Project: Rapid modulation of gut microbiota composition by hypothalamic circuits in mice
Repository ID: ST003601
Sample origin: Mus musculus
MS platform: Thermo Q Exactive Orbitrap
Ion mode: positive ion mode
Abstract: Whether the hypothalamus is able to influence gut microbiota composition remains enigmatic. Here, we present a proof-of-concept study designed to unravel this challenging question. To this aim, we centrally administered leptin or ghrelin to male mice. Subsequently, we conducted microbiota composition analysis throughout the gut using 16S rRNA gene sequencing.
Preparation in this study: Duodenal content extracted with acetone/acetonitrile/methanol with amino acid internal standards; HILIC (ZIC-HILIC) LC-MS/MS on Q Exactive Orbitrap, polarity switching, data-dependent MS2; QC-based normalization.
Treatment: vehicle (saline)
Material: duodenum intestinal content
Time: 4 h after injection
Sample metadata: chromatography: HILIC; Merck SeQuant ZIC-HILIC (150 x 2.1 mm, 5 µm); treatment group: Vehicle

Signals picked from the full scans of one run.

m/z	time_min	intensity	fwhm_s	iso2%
134.0811	2.35	1.8e5	16	-
189.1233	2.35	1.0e5	20	-
126.0913	2.35	9.7e4	20	-
156.0721	2.35	3.0e4	40	-
836.5426	2.40	9.7e5	16	-
445.2652	2.40	8.4e5	13	-
264.1439	2.40	5.1e5	17	-
357.2128	2.40	4.9e5	17	-
162.0760	2.40	4.0e5	10	-
482.3293	2.40	2.7e5	20	-
335.1808	2.40	2.3e5	13	-
650.3891	2.40	2.2e5	17	-
514.3225	2.40	1.8e5	13	-
812.5431	2.40	1.8e5	17	-
470.2969	2.40	1.6e5	16	-
202.1073	2.40	1.5e5	33	-
392.1912	2.40	1.4e5	13	-
234.0793	2.40	1.4e5	10	-
429.2341	2.40	1.0e5	27	-
257.0917	2.40	9.3e4	43	-
814.5572	2.40	9.2e4	17	-
366.1755	2.40	8.1e4	16	-
448.2535	2.40	7.6e4	20	-
399.2598	2.46	1.2e6	13	-
258.1445	2.46	7.4e5	17	-
376.2185	2.46	6.2e5	13	-
486.2918	2.46	3.3e5	13	-
180.0878	2.46	3.1e5	13	-
250.1282	2.46	1.9e5	13	-
318.1653	2.46	1.6e5	20	-
480.2777	2.46	1.4e5	27	-
394.1967	2.46	1.3e5	16	-
450.2692	2.46	1.1e5	17	-
182.0811	2.46	1.0e5	17	-
441.2704	2.46	7.2e4	23	-
320.1699	2.46	7.1e4	30	-
447.2262	2.46	6.5e4	23	-
418.2240	2.46	6.4e4	17	-
208.0966	2.46	6.3e4	20	-
433.2103	2.46	6.2e4	16	-
114.0702	2.46	3.3e4	36	-
144.9821	2.51	1.4e6	43	-
256.1289	2.51	1.2e6	17	-
123.0854	2.51	8.9e5	10	-
161.0919	2.51	3.4e5	17	-
185.0919	2.51	3.3e5	17	-
434.2375	2.51	3.0e5	13	-
232.1290	2.51	2.3e5	17	-
223.1691	2.51	2.2e5	23	-
136.0756	2.51	4.2e4	30	-
167.0814	2.51	4.0e4	144	-
71.0604	2.51	3.8e4	56	-
484.3126	2.57	7.9e5	13	-
529.2939	2.57	6.7e5	16	-
540.3385	2.57	2.6e5	17	-
431.2492	2.57	2.1e5	16	-
147.0763	2.57	1.7e5	16	-
626.3872	2.57	1.4e5	13	-
512.3436	2.57	1.3e5	23	-
337.2726	2.57	8.9e4	26	-
770.5687	2.57	7.5e4	13	-
228.1340	2.57	5.9e4	16	-
300.2894	2.57	4.9e4	82	-
222.1487	2.57	4.7e4	82	-
97.0396	2.57	3.8e4	30	-
114.0621	2.57	3.5e4	33	-
90.0549	2.62	1.6e6	69	-
371.2283	2.62	1.3e6	16	-
788.5427	2.62	4.7e5	16	-
344.2174	2.62	3.9e5	10	-
229.1545	2.62	3.3e5	26	-
332.1632	2.62	3.2e5	20	-
420.2448	2.62	3.1e5	13	-
790.5581	2.62	3.0e5	16	25
769.4807	2.62	2.8e5	13	-
284.1602	2.62	2.5e5	20	-
226.1435	2.62	1.8e5	16	-
207.0570	2.62	1.7e5	13	-
534.3093	2.62	1.7e5	13	-
512.3077	2.62	1.6e5	13	-
255.1336	2.62	1.5e5	10	-
303.1547	2.62	1.4e5	13	-
93.0546	2.62	1.3e5	10	-
215.1389	2.62	1.2e5	20	-
411.2598	2.62	1.1e5	16	-
742.5376	2.62	1.1e5	13	-
192.0687	2.62	9.8e4	10	-
146.0270	2.62	9.4e4	49	-
130.0611	2.62	7.4e4	30	-
472.2756	2.62	6.8e4	39	-
210.1123	2.62	4.8e4	23	-
105.0699	2.62	4.6e4	33	-
400.3204	2.62	4.2e4	30	-
143.1178	2.62	2.9e4	23	-
498.2880	2.68	1.5e6	20	-
189.0869	2.68	9.3e5	13	-
513.2984	2.68	2.8e5	23	-
327.1004	2.68	2.7e5	23	-
114.0549	2.68	2.4e5	16	-
205.0641	2.68	2.1e5	16	-
442.2653	2.68	2.1e5	26	-
173.0848	2.68	1.9e5	16	-
139.0501	2.68	1.7e5	13	-
666.3845	2.68	1.7e5	16	-
401.2388	2.68	1.5e5	33	-
360.1762	2.68	1.2e5	13	-
346.1966	2.68	1.2e5	23	-
142.0863	2.68	1.2e5	26	-
427.2548	2.68	1.1e5	30	-
746.5683	2.68	1.1e5	23	-
822.5625	2.68	7.9e4	16	-
374.3261	2.68	6.0e4	13	-
443.2495	2.68	4.1e4	23	-
242.1497	2.68	3.8e4	30	-
483.3425	2.73	1.8e6	13	-
466.3159	2.73	1.0e6	13	-
164.0536	2.73	4.0e5	19	-
152.0541	2.73	2.4e5	13	-
237.0359	2.73	2.1e5	13	-
532.2941	2.73	1.7e5	13	-
191.1178	2.73	9.0e4	16	-
438.2693	2.73	8.3e4	20	-
488.2708	2.73	6.7e4	26	-
324.2893	2.73	4.7e4	62	-
331.2046	2.79	1.7e6	16	-
130.0499	2.79	8.7e5	16	-
433.2403	2.79	8.5e5	13	-
498.3243	2.79	4.2e5	13	-
316.1863	2.79	3.1e5	16	-
300.1914	2.79	2.4e5	23	-
335.2116	2.79	1.7e5	13	-
327.1656	2.79	1.5e5	16	-
294.2059	2.84	8.2e5	13	-
659.3390	2.84	4.9e5	13	-
162.0023	2.84	4.9e5	13	-
162.0496	2.84	4.5e5	16	-
184.0602	2.84	4.4e5	16	-
228.0863	2.84	3.4e5	13	-
201.1232	2.84	3.2e5	13	-
255.1700	2.84	2.8e5	13	-
627.3677	2.84	2.8e5	13	-
175.1073	2.84	2.7e5	16	-
83.0400	2.84	2.7e5	111	-
378.1683	2.84	2.4e5	19	-
162.0454	2.84	2.4e5	13	-
199.1076	2.84	1.9e5	16	-
229.1181	2.84	1.8e5	20	-
577.2645	2.84	1.6e5	16	-
718.5374	2.84	1.4e5	23	-
428.2500	2.84	1.3e5	13	-
728.5212	2.84	1.2e5	16	-
157.0970	2.84	1.1e5	20	-
403.1984	2.84	8.3e4	23	-
474.2552	2.84	8.1e4	36	-
171.0762	2.84	7.2e4	42	-
167.1176	2.84	6.5e4	33	-
212.0915	2.84	5.7e4	16	-
152.0584	2.84	5.3e4	59	-
95.0635	2.84	5.2e4	20	-
747.5719	2.84	5.0e4	23	-
137.0709	2.84	4.1e4	59	-
145.1083	2.84	4.0e4	62	-
181.0718	2.84	3.8e4	66	-
145.0317	2.89	1.9e6	13	-
330.2018	2.89	1.2e6	13	-
482.2932	2.89	1.2e6	20	-
661.3548	2.89	1.1e6	13	-
74.0964	2.89	9.6e5	128	-
326.1341	2.89	9.2e5	10	-
102.0913	2.89	7.4e5	138	-
116.0528	2.89	7.0e5	13	-
114.0372	2.89	7.0e5	13	-
165.0619	2.89	6.8e5	13	-
163.0558	2.89	6.1e5	16	-
675.3338	2.89	6.0e5	16	-
325.2117	2.89	5.7e5	13	-
290.1164	2.89	4.7e5	13	-
122.0270	2.89	3.9e5	16	-
203.1026	2.89	3.8e5	13	-
431.2317	2.89	2.3e5	13	-
203.0847	2.89	2.0e5	10	-
148.0418	2.89	1.8e5	16	-
167.0645	2.89	1.8e5	13	-
99.0262	2.89	1.7e5	13	-
122.0600	2.89	1.6e5	13	-
282.1002	2.89	1.1e5	13	-
335.1804	2.89	8.3e4	16	-
465.2856	2.89	7.5e4	16	-
430.2288	2.89	7.2e4	13	-
70.0651	2.89	7.1e4	23	-
181.1335	2.89	4.7e4	111	-
138.0661	2.89	3.9e4	33	-
388.2067	2.89	3.8e4	23	-
109.0716	2.89	3.8e4	72	-
571.3441	2.89	3.3e4	16	-
500.2487	2.95	1.7e6	16	-
120.0655	2.95	7.6e5	16	-
67.0418	2.95	3.5e5	184	-
83.0804	2.95	2.6e5	39	-
679.3390	2.95	8.8e4	16	-
